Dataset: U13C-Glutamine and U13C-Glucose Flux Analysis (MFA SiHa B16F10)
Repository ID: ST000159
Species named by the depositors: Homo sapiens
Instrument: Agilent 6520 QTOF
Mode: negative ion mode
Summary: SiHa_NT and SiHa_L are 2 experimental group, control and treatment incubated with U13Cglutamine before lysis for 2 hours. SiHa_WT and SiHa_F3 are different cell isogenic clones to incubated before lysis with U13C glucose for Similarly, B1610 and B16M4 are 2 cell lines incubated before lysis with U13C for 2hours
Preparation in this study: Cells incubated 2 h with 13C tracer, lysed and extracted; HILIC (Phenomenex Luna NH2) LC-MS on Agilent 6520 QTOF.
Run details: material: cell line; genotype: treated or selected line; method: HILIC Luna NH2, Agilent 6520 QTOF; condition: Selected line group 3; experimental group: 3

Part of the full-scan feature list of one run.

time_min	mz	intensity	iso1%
2.67	506.324	4.0e3	46
2.69	554.345	9.0e4	29
2.69	582.375	7.6e4	34
2.69	569.360	9.0e3	-
2.69	435.251	4.6e3	34
2.70	584.363	1.7e4	35
2.70	480.309	9.8e3	28
2.70	409.235	7.2e3	-
2.70	508.339	6.9e3	-
2.70	296.082	4.6e3	-
2.72	356.102	7.1e3	-
2.72	568.362	6.7e3	-
2.72	437.266	5.8e3	28
2.72	566.356	4.3e3	-
2.74	134.047	1.0e4	14
2.74	597.387	4.9e3	-
2.74	541.335	4.6e3	45
2.75	570.356	3.9e3	-
2.77	490.151	4.9e3	23
2.79	388.155	1.7e4	30
2.95	223.050	1.5e4	-
2.95	215.033	8.3e3	9
2.97	248.972	6.9e3	-
3.00	473.281	7.1e3	40
3.00	283.030	4.0e3	-
3.02	421.226	1.8e4	25
3.02	733.547	4.6e3	-
3.04	221.052	4.0e4	-
3.09	367.104	9.2e3	-
3.09	759.563	6.1e3	-
3.10	307.194	5.7e3	21
3.12	465.303	4.2e4	33
3.14	293.179	1.7e4	18
3.15	793.501	5.6e3	51
3.17	819.518	2.6e4	52
3.17	769.504	6.9e3	47
3.17	309.175	4.1e3	-
3.19	372.127	1.6e4	-
3.19	821.530	1.2e4	45
3.19	743.487	7.7e3	50
3.19	795.517	7.4e3	50
3.19	462.298	6.6e3	-
3.19	339.199	6.6e3	21
3.20	279.163	1.0e4	16
3.20	436.282	9.6e3	-
3.20	464.312	7.2e3	-
3.20	717.470	6.5e3	-
3.24	265.148	3.6e4	16
3.24	478.293	2.3e4	32
3.24	480.308	1.8e4	34
3.27	823.543	4.1e3	51
3.29	745.502	9.9e4	43
3.29	325.184	1.2e4	21
3.30	771.517	5.3e4	48
3.30	452.277	9.1e3	30
3.30	450.265	3.9e3	36
3.32	797.532	2.3e4	53
3.34	311.168	1.0e4	-
3.37	736.513	1.1e4	-
3.39	759.521	1.5e4	55
3.40	738.505	4.5e3	52
3.40	785.540	4.2e3	70
3.45	737.517	5.2e3	-
3.52	773.534	3.9e5	45
3.54	781.558	4.1e3	-
3.55	799.548	3.0e4	-
3.55	719.486	2.3e4	47
3.55	751.526	9.9e3	-
3.59	209.084	7.7e3	15
3.59	722.499	5.7e3	-
3.60	800.551	1.6e4	-
3.62	762.536	2.2e4	51
3.62	725.506	4.8e3	-
3.64	327.235	7.3e3	-
3.65	307.263	4.5e3	-
3.67	761.560	1.4e4	-
3.67	787.550	7.6e3	-
3.67	309.279	6.9e3	-
3.69	733.507	4.5e3	-
3.69	305.247	4.3e3	27
3.69	329.252	4.3e3	-
3.70	303.232	6.2e3	-
3.72	788.546	1.6e4	50
3.75	833.609	4.2e3	-
3.77	283.263	1.0e5	20
3.77	469.346	7.2e3	25
3.79	281.248	1.0e5	20
3.79	467.329	8.5e3	29
3.79	212.088	5.4e3	-
3.80	269.247	5.4e3	-
3.80	859.611	4.8e3	-
3.84	187.007	1.3e4	11
3.84	279.233	7.9e3	22
3.85	779.552	9.6e3	45
3.85	759.558	6.3e3	-
3.87	752.530	5.5e3	-
3.89	255.233	1.1e5	18
3.90	747.518	1.3e5	45
3.90	753.537	2.4e4	43
3.90	750.528	2.0e4	-
3.90	777.548	1.2e4	-
3.90	283.155	9.1e3	16
3.90	735.534	5.6e3	-
3.90	757.549	4.4e3	-
3.92	441.315	6.4e3	24
3.94	373.125	5.1e4	-
3.94	253.217	2.0e4	19
3.95	776.547	2.9e4	-
3.95	758.570	6.4e3	-
3.95	778.548	5.3e3	-
3.99	734.531	1.1e4	-
3.99	803.565	6.5e3	-
3.99	241.217	4.4e3	-
4.00	698.557	1.6e4	-
4.00	311.152	4.0e3	-
4.02	801.563	2.1e4	-
4.02	559.208	4.4e3	-
4.04	686.476	7.0e3	-
4.04	100.031	4.1e3	-
4.05	310.149	2.3e4	-
4.05	699.559	8.1e3	31
4.05	374.135	7.4e3	-
4.07	130.087	5.9e5	-
4.07	227.201	1.4e4	-
4.07	132.092	4.2e3	-
4.09	375.140	1.6e4	-
4.09	802.566	1.2e4	-
4.10	181.071	1.6e4	-
4.10	89.040	8.4e3	-
4.10	381.155	5.6e3	-
4.12	378.146	4.2e4	-
4.12	509.288	3.3e4	28
4.12	483.271	5.5e3	-
4.12	377.145	5.1e3	-
4.14	316.170	2.6e5	8
4.14	289.051	8.5e3	-
4.15	92.035	4.7e4	-
4.15	881.518	4.0e3	59
4.17	131.090	4.2e4	-
4.17	565.228	1.1e4	-
4.17	74.024	7.9e3	-
4.19	379.145	1.2e5	-
4.19	167.065	1.6e4	-
4.19	184.072	8.6e3	-
4.19	564.229	5.6e3	-
4.20	118.041	2.6e4	-
4.20	269.209	4.0e3	-
4.22	315.166	1.5e4	-
4.22	187.087	4.6e3	-
4.24	185.076	1.4e5	-
4.24	123.048	2.3e4	-
4.24	149.054	1.0e4	-
4.24	105.038	9.0e3	-
4.24	342.158	5.2e3	-
4.25	883.534	3.2e4	60
4.25	857.517	1.6e4	52
4.30	836.529	2.0e4	45
4.30	61.021	1.9e4	-
4.30	154.062	4.2e3	-
4.30	481.257	4.1e3	-
4.30	808.502	3.8e3	54
4.32	833.519	1.7e4	54
4.32	859.534	1.7e4	61
4.32	888.568	1.0e4	-
4.32	136.051	5.3e3	-
4.34	886.551	2.6e4	-
4.34	283.140	5.5e3	-
4.34	157.036	4.1e3	-
4.35	303.158	9.7e3	-
4.35	269.145	9.5e3	-
4.37	484.237	4.6e3	-
4.39	885.549	3.7e4	-
4.42	199.170	4.3e3	-
4.44	248.972	6.7e3	-
4.45	285.108	6.0e3	-
4.47	302.155	1.4e5	-
4.49	301.151	8.9e3	-
4.50	88.041	1.5e4	-
4.54	405.154	1.4e4	-
4.59	296.134	1.2e4	-
4.60	271.101	1.0e4	-
4.62	838.541	6.3e3	50
4.64	835.534	5.3e3	-
4.69	861.554	3.3e4	56
4.70	864.560	2.5e4	50
4.70	255.132	9.6e3	15
4.72	171.138	5.5e3	-
4.75	116.072	4.1e5	6
4.75	328.144	4.2e3	22
4.79	847.612	6.6e3	56
4.84	792.549	5.8e3	-
4.84	269.131	4.4e3	-
4.87	350.154	3.6e4	15
4.89	303.136	6.8e3	20
4.89	465.172	5.0e3	38
4.90	790.559	1.7e4	47
4.94	873.617	4.5e3	-
5.02	816.575	1.3e4	50
5.04	344.134	7.9e3	-
5.04	351.146	5.1e3	35
